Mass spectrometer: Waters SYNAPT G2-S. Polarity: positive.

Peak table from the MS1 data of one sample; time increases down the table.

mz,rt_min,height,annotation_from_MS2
335.218,8.90,2.2e3,
435.804,8.90,1.8e3,
429.314,8.90,1.4e3,
603.286,8.90,1.3e3,
806.604,8.90,1.1e3,
335.124,8.96,5.1e5,
517.331,8.96,3.1e4,
605.383,8.96,3.0e4,
313.233,8.96,2.8e4,
269.208,8.96,1.8e4,
650.412,8.96,8.5e3,
329.207,8.96,1.2e3,
271.151,8.96,1.1e3,
301.140,9.04,6.8e4,
447.301,9.04,6.6e3,
459.264,9.04,2.8e3,
417.737,9.04,2.2e3,
277.213,9.04,1.9e3,
337.167,9.04,1.7e3,
657.362,9.10,6.4e3,
701.389,9.10,6.1e3,
613.336,9.10,3.7e3,
177.112,9.10,3.1e3,
422.293,9.10,3.0e3,
435.302,9.10,3.0e3,
445.285,9.16,2.8e4,
778.571,9.16,5.2e3,
436.302,9.16,2.1e3,
319.223,9.16,1.7e3,
517.367,9.25,3.7e4,
766.526,9.25,2.8e4,
815.509,9.25,8.7e3,
321.238,9.25,6.6e3,
398.839,9.25,2.3e3,
281.247,9.25,1.6e3,
331.223,9.31,1.3e4,
283.223,9.31,1.2e4,
618.454,9.31,1.2e4,
313.212,9.31,8.1e3,
315.178,9.31,4.9e3,
291.229,9.31,3.4e3,
265.252,9.31,1.5e3,
648.927,9.39,9.1e3,
651.405,9.39,8.4e3,
569.308,9.39,7.2e3,
350.265,9.39,6.2e3,
673.417,9.39,5.6e3,
560.876,9.45,2.1e4,
582.889,9.45,2.0e4,
563.354,9.45,1.9e4,
538.864,9.45,1.8e4,
585.367,9.45,1.6e4,
541.341,9.45,1.5e4,
607.380,9.45,1.3e4,
558.398,9.45,1.0e4,
580.412,9.45,9.5e3,
605.403,9.45,9.5e3,
571.342,9.45,8.9e3,
479.246,9.45,7.6e3,
626.915,9.45,7.3e3,
629.393,9.45,6.9e3,
549.329,9.45,6.4e3,
799.661,9.45,3.6e3,
806.562,9.45,2.9e3,
762.600,9.45,2.9e3,
763.595,9.45,2.7e3,
744.548,9.45,2.6e3,
727.547,9.45,2.6e3,
806.598,9.45,1.5e3,
813.678,9.54,4.9e4,SM 42:2;O2; C47H93N2O6P [M+H]+
369.350,9.54,3.1e4,C27H45+
453.289,9.54,2.8e4,
788.610,9.54,2.6e4,C44H86NO8P [M+H]+
787.663,9.54,2.5e4,
834.609,9.54,2.4e4,
475.302,9.54,2.4e4,
815.692,9.54,2.2e4,
839.564,9.54,2.2e4,
431.277,9.54,1.9e4,
497.315,9.54,1.7e4,
472.825,9.54,1.5e4,
835.661,9.54,1.4e4,
760.578,9.54,1.4e4,
786.595,9.54,1.3e4,
519.328,9.54,1.1e4,
442.298,9.54,1.1e4,
450.812,9.54,1.0e4,
461.277,9.54,9.8e3,
617.449,9.54,8.8e3,
810.591,9.54,8.7e3,
811.661,9.54,8.6e3,
809.643,9.54,8.1e3,
785.647,9.54,7.9e3,
184.073,9.54,7.9e3,
801.678,9.54,7.8e3,
621.392,9.54,7.5e3,
699.526,9.54,6.9e3,
764.516,9.54,6.9e3,
699.564,9.54,5.7e3,
768.546,9.54,5.1e3,
420.286,9.54,4.8e3,
398.338,9.54,4.7e3,
383.328,9.54,4.6e3,
385.330,9.54,4.0e3,
790.529,9.54,3.6e3,
439.263,9.54,3.5e3,
814.627,9.54,3.5e3,
399.345,9.54,3.5e3,
721.575,9.54,3.4e3,
833.646,9.54,3.2e3,
264.268,9.54,3.2e3,
563.438,9.54,3.1e3,
695.569,9.54,3.0e3,
799.671,9.54,3.0e3,
786.502,9.54,2.9e3,
703.560,9.54,2.8e3,
823.659,9.54,2.5e3,
711.537,9.54,2.4e3,
384.329,9.54,2.2e3,
305.244,9.54,2.1e3,
716.524,9.54,2.0e3,
792.543,9.54,2.0e3,
825.617,9.54,2.0e3,
341.264,9.60,2.5e5,
385.290,9.60,2.2e5,
297.239,9.60,1.6e5,
429.315,9.60,1.4e5,
707.486,9.60,4.1e4,
663.460,9.60,4.0e4,
702.531,9.60,3.8e4,
473.341,9.60,3.7e4,
658.505,9.60,3.5e4,
751.512,9.60,3.1e4,
619.434,9.60,2.9e4,
614.479,9.60,2.7e4,
746.557,9.60,2.7e4,
795.538,9.60,2.1e4,
790.583,9.60,1.8e4,
723.460,9.60,1.4e4,
679.434,9.60,1.3e4,
767.487,9.60,1.1e4,
635.408,9.60,9.9e3,
715.538,9.60,9.6e3,
811.512,9.60,9.3e3,
722.638,9.60,8.0e3,
409.264,9.60,7.6e3,
837.673,9.60,7.1e3,
734.577,9.60,5.9e3,
709.494,9.60,5.1e3,
133.086,9.60,5.0e3,
671.566,9.60,4.1e3,
685.506,9.60,3.3e3,
719.563,9.60,3.2e3,
633.423,9.60,2.6e3,
807.630,9.60,2.4e3,
735.542,9.60,2.2e3,
184.888,9.60,2.0e3,
774.593,9.60,2.0e3,
688.533,9.60,1.9e3,
713.583,9.60,1.8e3,
213.145,9.60,1.5e3,
443.331,9.66,8.0e4,
487.357,9.66,7.2e4,
399.306,9.66,6.3e4,
531.383,9.66,5.3e4,
575.408,9.66,4.2e4,
526.427,9.66,3.5e4,
570.453,9.66,3.3e4,
482.401,9.66,2.2e4,
443.269,9.66,1.3e4,
547.355,9.66,1.1e4,
377.323,9.66,1.1e4,
421.349,9.66,1.1e4,
591.381,9.66,1.1e4,
465.375,9.66,9.7e3,
694.609,9.66,9.4e3,
503.329,9.66,8.6e3,
466.406,9.66,6.5e3,
422.380,9.66,6.3e3,
438.376,9.66,6.1e3,
459.305,9.66,4.9e3,
415.279,9.66,4.1e3,
741.531,9.66,2.5e3,
750.542,9.66,2.3e3,
630.613,9.66,2.2e3,
640.524,9.66,2.2e3,
754.575,9.66,2.0e3,
749.536,9.66,1.8e3,
759.632,9.66,1.7e3,
355.280,9.74,6.9e4,
429.193,9.74,1.2e4,
407.210,9.74,1.1e4,
730.564,9.74,6.2e3,
685.443,9.74,6.1e3,
725.543,9.74,5.9e3,
759.548,9.74,5.3e3,
808.579,9.74,5.0e3,
378.355,9.74,5.0e3,
171.149,9.74,4.3e3,
687.562,9.74,4.2e3,
721.565,9.74,3.3e3,
710.581,9.74,2.7e3,
670.608,9.74,2.6e3,
311.125,9.74,2.5e3,
712.560,9.74,2.2e3,
753.582,9.74,2.1e3,
701.506,9.74,2.0e3,
663.330,9.74,1.6e3,
311.254,9.80,1.4e5,
256.262,9.80,1.3e5,
170.096,9.80,1.0e4,
217.104,9.80,4.5e3,
747.528,9.80,3.5e3,
719.551,9.80,3.3e3,
185.115,9.80,2.6e3,
199.180,9.80,2.5e3,
708.501,9.80,2.4e3,
826.560,9.80,1.9e3,
230.141,9.80,1.4e3,
399.248,9.80,1.4e3,
797.582,9.80,1.3e3,
421.229,9.80,1.2e3,
166.097,9.80,1.0e3,
282.278,9.88,8.3e4,
782.562,9.88,1.0e4,
804.546,9.88,4.2e3,
173.078,9.88,4.1e3,
757.538,9.88,1.7e3,
273.093,9.88,1.6e3,
257.135,9.88,1.4e3,
687.523,9.88,1.4e3,
261.109,9.94,3.0e3,
215.125,9.94,3.0e3,
744.581,9.94,2.1e3,
750.549,9.94,2.1e3,
245.099,9.94,1.0e3,
301.160,9.94,9.6e2,
250.177,10.03,1.9e4,
266.172,10.03,9.6e3,
362.301,10.03,9.6e3,
173.132,10.03,6.1e3,
431.382,10.03,4.2e3,
237.148,10.03,3.7e3,
179.063,10.03,3.7e3,
163.148,10.03,3.5e3,
729.553,10.03,2.3e3,
710.637,10.03,1.7e3,
617.508,10.03,1.3e3,
165.113,10.03,9.2e2,
325.270,10.09,3.1e4,
775.513,10.09,1.1e4,
727.535,10.09,3.4e3,
174.127,10.09,2.6e3,
413.322,10.15,4.5e4,
369.296,10.15,2.4e4,
677.545,10.15,3.4e3,
700.529,10.15,3.2e3,
722.601,10.15,1.7e3,
755.512,10.15,1.5e3,
271.150,10.15,1.0e3,
825.604,10.23,2.0e3,
361.145,10.23,1.5e3,
465.316,10.29,1.3e4,
701.537,10.29,6.0e3,
761.561,10.29,4.1e3,
711.569,10.29,2.4e3,
760.558,10.29,2.0e3,
727.550,10.29,1.9e3,
733.538,10.29,1.4e3,
284.294,10.37,3.7e4,
686.550,10.37,2.3e3,
750.668,10.37,1.0e3,
175.132,10.37,9.3e2,
760.480,10.43,3.0e4,
714.479,10.43,1.7e4,
747.527,10.43,7.6e3,
691.964,10.43,4.0e3,
177.113,10.43,1.0e3,
643.521,10.51,5.8e3,
733.568,10.51,2.7e3,
671.567,10.51,1.9e3,
757.511,10.51,1.7e3,
762.588,10.51,1.0e3,
685.548,10.57,4.3e3,
703.554,10.57,3.8e3,
603.529,10.57,1.7e3,
136.021,10.57,1.4e3,
738.557,10.57,1.3e3,
684.197,10.63,9.6e3,
708.623,10.63,3.5e3,
749.546,10.63,2.1e3,
713.228,10.63,2.1e3,
705.125,10.63,2.1e3,
726.631,10.63,1.8e3,
785.585,10.63,1.1e3,
413.263,10.71,1.4e4,
755.588,10.71,1.4e4,
758.564,10.71,8.3e3,C42H81NO8P+
778.662,10.71,5.2e3,
750.633,10.71,4.2e3,
744.572,10.71,3.9e3,
781.549,10.71,2.8e3,
701.511,10.71,1.3e3,
236.167,10.71,9.3e2,
393.295,10.77,3.0e5,
604.598,10.77,2.0e3,
771.564,10.85,4.8e3,
385.294,10.85,3.2e3,
773.573,10.85,1.3e3,
261.130,10.85,1.0e3,
780.544,10.91,5.8e3,
731.527,10.91,3.3e3,
757.534,10.91,2.5e3,
703.564,10.91,2.3e3,
743.564,10.91,2.2e3,
717.498,10.91,1.9e3,
715.555,10.91,1.8e3,
775.557,10.91,1.5e3,
705.572,10.91,1.4e3,
770.595,10.91,1.3e3,
711.505,10.99,1.1e4,
673.435,10.99,7.1e3,
673.549,10.99,1.4e3,
338.340,11.05,5.1e4,
690.576,11.05,9.5e3,
718.607,11.05,8.2e3,
695.531,11.05,2.6e3,
738.630,11.05,1.4e3,
794.029,11.11,2.2e4,
689.481,11.11,1.5e3,
312.325,11.19,7.2e4,
735.979,11.19,6.9e4,
738.457,11.19,6.7e4,
750.003,11.19,4.5e4,
708.458,11.19,3.2e4,
747.528,11.19,2.9e4,
752.483,11.19,1.8e4,
717.515,11.19,1.3e4,
780.004,11.19,7.4e3,
782.483,11.19,5.7e3,
441.294,11.19,4.9e3,
770.542,11.19,2.4e3,
773.522,11.19,1.5e3,
583.465,11.19,1.4e3,
694.432,11.25,2.3e4,
686.445,11.25,1.4e4,
610.179,11.25,5.7e3,
724.616,11.33,2.2e3,
185.115,11.33,1.3e3,
754.628,11.39,1.7e3,
753.567,11.47,1.7e3,
847.546,11.47,1.5e3,
743.522,11.53,6.6e3,
689.522,11.53,2.2e3,
753.578,11.53,1.3e3,
745.553,11.53,1.0e3,
243.120,11.53,9.9e2,
133.064,11.53,9.2e2,
777.573,11.53,9.0e2,
759.501,11.58,2.7e3,
700.499,11.58,2.6e3,
715.468,11.58,1.5e3,
772.617,11.58,9.5e2,
643.523,11.67,2.0e3,
659.494,11.67,1.6e3,
759.533,11.67,1.4e3,
735.581,11.67,1.3e3,
663.449,11.72,2.4e5,
708.506,11.72,1.8e5,
685.431,11.72,1.5e5,
701.404,11.72,5.2e4,
607.386,11.72,3.0e4,
495.262,11.72,2.4e4,
551.324,11.72,1.8e4,
736.537,11.72,1.2e4,
763.511,11.72,6.1e3,
829.523,11.72,4.8e3,
750.516,11.72,4.3e3,
786.528,11.72,1.2e3,
723.480,11.72,1.1e3,
775.516,11.72,1.0e3,
251.046,11.80,1.3e3,
701.542,11.86,5.3e3,
469.325,11.86,1.6e3,
743.550,11.86,9.7e2,
717.514,11.94,3.7e3,
685.547,11.94,3.1e3,
728.541,11.94,1.7e3,
733.560,11.94,1.6e3,
760.567,11.94,1.2e3,
706.609,11.94,1.0e3,
742.551,11.94,1.0e3,
703.525,11.94,9.0e2,
814.685,11.94,8.9e2,
690.578,12.00,3.0e3,
718.607,12.00,2.3e3,
710.637,12.00,2.0e3,
741.518,12.00,1.7e3,
717.528,12.00,1.7e3,
743.530,12.00,1.6e3,
